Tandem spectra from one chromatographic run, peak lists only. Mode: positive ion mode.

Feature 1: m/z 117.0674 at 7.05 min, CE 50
71.0684,100
70.0651,28
100.1121,2
58.0649,2
72.0809,1

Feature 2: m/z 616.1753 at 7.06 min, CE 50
616.1755,100
557.1625,86
498.1494,84
497.1419,52
483.1256,16
482.1186,8
468.1022,4
496.1318,4
467.0931,3
557.2758,2
557.0473,2
471.1273,2
470.1166,2
469.1081,2
481.1123,2
513.0983,1
183.8468,1
69.9361,1

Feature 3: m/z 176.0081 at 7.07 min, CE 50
60.0807,100
52.7983,54
45.1394,48
52.2653,47
42.3738,47
117.0546,45
123.4222,45
55.8218,41

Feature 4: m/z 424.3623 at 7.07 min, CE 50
414.8835,100
308.9546,95
223.0893,93
63.0889,80

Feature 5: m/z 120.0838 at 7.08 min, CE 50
73.0752,100
74.0785,84
120.0832,41
53.9011,6

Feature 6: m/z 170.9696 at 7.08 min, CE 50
46.0652,100
72.0444,80
89.0710,62
55.0542,41
47.8981,29

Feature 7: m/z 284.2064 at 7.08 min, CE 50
84.3766,100
98.7764,85
270.1342,78
102.5782,76
89.8010,75
83.1562,72
80.8750,71

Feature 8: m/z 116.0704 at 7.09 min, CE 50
70.0650,100
116.0705,36

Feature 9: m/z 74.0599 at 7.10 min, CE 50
46.0650,100

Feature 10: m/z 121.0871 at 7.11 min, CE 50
74.0785,100
121.0873,36

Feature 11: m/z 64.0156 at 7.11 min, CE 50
47.8811,100
59.5622,92

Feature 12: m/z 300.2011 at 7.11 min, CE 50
89.0606,100
94.8762,98
175.5143,97
212.7550,89
73.4710,83

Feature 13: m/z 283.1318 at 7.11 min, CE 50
168.0688,100
94.9073,32
131.5255,32
75.3836,32
50.8864,30

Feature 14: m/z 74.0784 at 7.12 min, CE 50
74.0785,100
46.0650,65
56.0493,5
57.0697,3
57.0334,3

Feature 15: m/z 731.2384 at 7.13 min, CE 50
616.1754,100
557.1628,74
498.1491,50
497.1430,35
483.1298,11
82.0763,4
482.1150,4
401.1726,4

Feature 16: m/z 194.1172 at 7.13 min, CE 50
135.0442,100
194.1177,48
58.0651,28

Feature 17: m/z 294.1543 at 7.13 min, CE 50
197.2656,100
175.0614,90
129.2564,83

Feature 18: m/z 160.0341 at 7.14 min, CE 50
160.0348,100
88.0758,64
58.0651,31
101.0712,30

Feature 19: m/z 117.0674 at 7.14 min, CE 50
71.0683,100
70.0651,27

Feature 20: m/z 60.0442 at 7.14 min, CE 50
60.0443,100
43.0178,36
42.0337,1

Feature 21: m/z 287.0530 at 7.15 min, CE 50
191.0102,100
110.8675,88
70.0646,87
97.0052,83
124.0334,75

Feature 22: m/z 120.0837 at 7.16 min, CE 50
73.0752,100
74.0784,94
120.0838,37
77.0152,4

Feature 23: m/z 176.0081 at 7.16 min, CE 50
45.8843,100
44.9509,94

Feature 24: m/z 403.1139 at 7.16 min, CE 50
167.0999,100
51.3633,83
109.1503,76
87.1888,72
67.3049,68
97.0036,68
91.5282,68
100.6246,67
123.5913,66

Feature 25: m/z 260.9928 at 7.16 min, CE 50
70.0654,100
111.0408,69
58.6250,67
89.5214,66

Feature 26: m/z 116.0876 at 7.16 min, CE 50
70.0650,100

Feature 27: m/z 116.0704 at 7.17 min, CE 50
70.0650,100
116.0705,40

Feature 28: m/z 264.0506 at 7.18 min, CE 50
148.1337,100
60.0741,97
141.0746,96
81.0499,91

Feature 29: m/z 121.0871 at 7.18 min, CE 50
74.0784,100
121.0872,36

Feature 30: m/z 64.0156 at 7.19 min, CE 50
44.0667,100
59.7259,83
42.0506,78

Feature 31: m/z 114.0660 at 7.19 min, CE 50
44.0494,100
114.0660,89
72.0808,20
86.0709,11

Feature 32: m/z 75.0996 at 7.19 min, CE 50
75.0996,100
71.6128,7

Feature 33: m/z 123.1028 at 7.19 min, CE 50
76.0942,100
80.0496,51
74.0785,24
106.0286,14
123.1033,12
119.9630,11
74.9004,10

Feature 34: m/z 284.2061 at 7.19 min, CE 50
122.5742,100
89.0596,96
102.4129,83
105.8841,79
274.0163,75
113.4175,73
90.6060,71

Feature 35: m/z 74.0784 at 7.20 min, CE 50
46.0651,100

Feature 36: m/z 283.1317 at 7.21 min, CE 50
221.3856,100
67.5444,98
83.4909,97
76.1346,90
96.4295,89

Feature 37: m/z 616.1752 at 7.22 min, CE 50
616.1754,100
498.1492,84
557.1627,77
497.1411,51
483.1271,20
482.1172,9
468.1036,7
498.0563,4
496.1385,4
469.1097,3
557.0509,3
470.1118,2
484.1317,2
258.0021,2
275.8402,2
65.9380,2

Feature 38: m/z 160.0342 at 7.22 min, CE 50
72.0807,100
88.0758,82
160.0347,79
82.0613,79

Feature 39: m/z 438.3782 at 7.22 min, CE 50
162.2967,100
363.2907,92
106.2171,90
61.5946,86
76.5678,86
318.8806,84
93.0983,83
61.6266,76

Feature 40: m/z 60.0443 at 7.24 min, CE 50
60.0443,100
43.0177,35
42.0337,3

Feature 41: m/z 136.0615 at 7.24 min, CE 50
136.0616,100
65.2337,8

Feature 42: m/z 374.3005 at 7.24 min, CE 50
215.6333,100
271.7783,97
302.5689,96
229.6852,94
68.3579,87
176.1816,84

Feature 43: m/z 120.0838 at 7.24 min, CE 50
120.0812,100
73.0753,84
74.0786,77
58.0653,36
59.0137,33

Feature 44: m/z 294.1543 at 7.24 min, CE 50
75.8947,100
132.9231,96
78.9340,91
124.0743,81

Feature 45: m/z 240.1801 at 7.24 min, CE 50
58.0651,100
81.7268,93
155.6247,90
218.9292,89

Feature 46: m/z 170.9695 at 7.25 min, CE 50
72.0445,100
46.0651,81
55.0541,64
118.8603,30
44.9821,28

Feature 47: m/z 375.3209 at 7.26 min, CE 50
297.4679,100
335.0646,91
63.3929,79
66.7760,79
229.3791,76
205.3147,72

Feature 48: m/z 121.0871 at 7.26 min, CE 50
74.0784,100
121.0872,33
43.6613,2

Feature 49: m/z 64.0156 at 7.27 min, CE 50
50.1337,100

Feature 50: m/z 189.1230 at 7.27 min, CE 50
176.1133,100
46.2320,67
43.4274,66
44.5704,62
49.4188,61
165.3943,58

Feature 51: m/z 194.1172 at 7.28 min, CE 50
135.0439,100
194.1175,55
107.0492,23
58.0652,23

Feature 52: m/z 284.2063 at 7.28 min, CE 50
210.9298,100
148.0126,100
186.7684,91
177.8315,90

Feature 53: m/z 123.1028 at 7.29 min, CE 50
76.0941,100
80.0496,58
59.0677,19
83.0510,17
86.0043,15

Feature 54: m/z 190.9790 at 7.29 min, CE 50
47.5929,100
154.9568,98
115.1682,95
64.5668,94
54.3935,94
118.7360,92

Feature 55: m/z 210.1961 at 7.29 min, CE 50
112.5092,100
111.9941,88
181.3267,86
51.4709,82
52.4400,82
53.5408,81
55.7368,80
81.5525,76

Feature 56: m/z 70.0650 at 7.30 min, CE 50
70.0651,100

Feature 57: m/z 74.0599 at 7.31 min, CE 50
46.0650,100
74.0601,7

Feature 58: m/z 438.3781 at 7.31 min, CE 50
168.4617,100
162.7752,95
98.7000,87
83.4355,87
371.4610,87
419.4953,84
112.6372,84
67.1147,77

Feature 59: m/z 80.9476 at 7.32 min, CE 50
46.3799,100
65.3669,90

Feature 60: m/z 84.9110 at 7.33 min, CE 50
84.9111,100
64.8177,3
59.1866,2

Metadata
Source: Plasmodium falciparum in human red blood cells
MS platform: Thermo Orbitrap Exploris 240
Treatment: vehicle (DMSO)
Health: infected
Strain: PfD7-GFP
Material: red blood cells
Time: 12 h
Run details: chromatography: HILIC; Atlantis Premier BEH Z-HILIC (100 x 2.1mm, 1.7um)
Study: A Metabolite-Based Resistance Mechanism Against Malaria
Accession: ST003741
